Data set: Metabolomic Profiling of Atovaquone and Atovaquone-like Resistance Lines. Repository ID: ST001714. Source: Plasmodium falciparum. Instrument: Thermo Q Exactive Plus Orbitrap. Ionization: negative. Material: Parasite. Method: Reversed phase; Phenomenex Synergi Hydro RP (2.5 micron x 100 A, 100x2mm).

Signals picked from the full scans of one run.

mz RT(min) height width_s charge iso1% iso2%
573.322 20.93 4.8e4 8 - - -
281.174 20.94 9.5e4 6 - - -
474.397 20.94 8.5e4 7 - - -
261.188 20.94 7.9e4 6 - - -
518.403 20.95 2.3e5 6 - - -
495.379 20.95 1.2e5 7 1 24 -
484.376 20.95 1.2e5 8 1 31 -
486.392 20.95 5.7e4 28 - - -
397.381 20.96 1.7e5 7 1 26 -
369.276 20.96 1.6e5 9 1 21 -
271.228 20.96 1.1e5 6 - - -
395.365 20.96 8.7e4 7 1 28 -
335.271 20.96 7.6e4 14 - - -
481.402 20.97 2.7e5 8 1 30 -
430.329 20.97 8.3e4 7 - - -
433.357 20.97 6.4e4 8 1 25 28
340.250 20.97 5.3e4 9 - - -
417.221 20.98 5.6e4 6 - - -
361.250 21.00 6.4e4 6 1 25 -
368.281 21.00 4.7e4 9 - - -
378.248 21.01 3.3e5 6 1 20 -
334.241 21.01 2.1e5 7 1 15 14
377.252 21.01 1.7e5 6 1 11 38
844.949 21.01 7.9e4 6 - - -
417.334 21.01 7.3e4 8 1 25 -
386.292 21.01 6.1e4 8 1 26 -
338.271 21.01 6.1e4 8 1 25 -
489.278 21.01 5.6e4 6 1 38 -
401.339 21.02 1.6e5 28 - - -
554.491 21.02 7.3e4 40 - - -
354.227 21.02 5.8e4 8 - - -
376.263 21.02 5.2e4 6 - - -
333.245 21.02 5.1e4 6 - - -
433.309 21.03 1.9e5 7 - - -
299.234 21.03 1.9e5 7 1 18 -
493.329 21.03 1.2e5 6 1 25 -
476.320 21.03 6.8e4 7 - - -
477.317 21.04 1.3e5 6 1 25 -
510.428 21.05 1.1e5 6 1 27 -
389.289 21.06 5.9e4 16 - - -
469.365 21.07 2.1e5 17 1 28 -
345.282 21.08 2.9e5 14 1 18 6
297.244 21.08 2.8e5 8 1 20 -
365.268 21.08 9.6e4 14 1 21 -
471.417 21.08 9.1e4 20 1 26 -
344.286 21.08 6.0e4 14 - - -
393.313 21.08 6.0e4 9 1 21 -
306.208 21.10 8.0e4 6 - - -
403.297 21.10 7.6e4 9 1 25 -
337.206 21.11 2.1e5 6 1 19 -
269.212 21.11 1.5e5 6 1 20 -
575.462 21.12 2.3e5 15 1 32 6
531.455 21.12 1.8e5 9 1 30 22
574.466 21.12 1.2e5 14 - - -
371.328 21.12 1.0e5 15 1 25 -
319.228 21.12 6.7e4 8 1 23 -
416.302 21.12 6.0e4 10 1 25 -
427.318 21.13 1.1e5 12 1 23 -
290.176 21.13 9.5e4 6 1 21 -
431.313 21.13 6.8e4 7 - - -
674.185 21.15 2.7e5 16 1 44 8
469.402 21.15 1.6e5 9 1 32 -
432.385 21.15 1.2e5 8 1 30 -
646.189 21.15 1.0e5 15 1 43 -
403.318 21.15 7.9e4 40 1 21 -
518.403 21.16 2.9e5 11 - - -
474.397 21.16 1.6e5 8 - - -
495.379 21.16 1.4e5 8 1 26 -
307.195 21.16 8.1e4 6 1 20 -
479.385 21.16 6.8e4 10 1 25 -
509.363 21.16 6.3e4 10 1 26 -
471.381 21.17 2.5e5 10 1 29 -
339.200 21.17 1.9e5 11 1 20 -
487.262 21.17 8.2e4 6 1 25 -
489.278 21.18 5.0e4 7 1 32 -
412.319 21.18 4.8e4 6 - - -
299.259 21.20 1.6e5 10 1 21 -
339.302 21.21 1.3e5 8 1 20 -
626.385 21.23 1.3e5 9 1 37 -
330.266 21.24 5.9e4 8 - - -
415.318 21.25 3.0e5 17 1 24 -
554.454 21.25 1.6e5 7 1 37 -
631.488 21.25 7.8e4 9 - - -
632.484 21.26 1.6e5 9 1 33 -
528.475 21.26 1.2e5 8 1 38 -
342.265 21.26 1.1e5 6 1 19 -
494.433 21.26 6.7e4 6 1 29 -
391.274 21.27 1.6e5 6 1 23 30
337.287 21.27 1.2e5 6 1 23 -
582.449 21.27 6.2e4 7 1 37 -
448.290 21.27 4.9e4 5 - - -
381.232 21.28 1.8e5 5 1 20 -
373.263 21.28 6.9e4 5 1 31 33
265.127 21.28 6.6e4 8 - - -
610.590 21.29 1.1e5 8 1 41 -
485.433 21.30 1.7e5 14 1 31 -
783.696 21.32 7.2e4 6 1 55 -
421.308 21.32 7.2e4 7 - - -
537.394 21.32 5.6e4 7 1 26 -
523.379 21.33 2.9e5 7 1 29 21
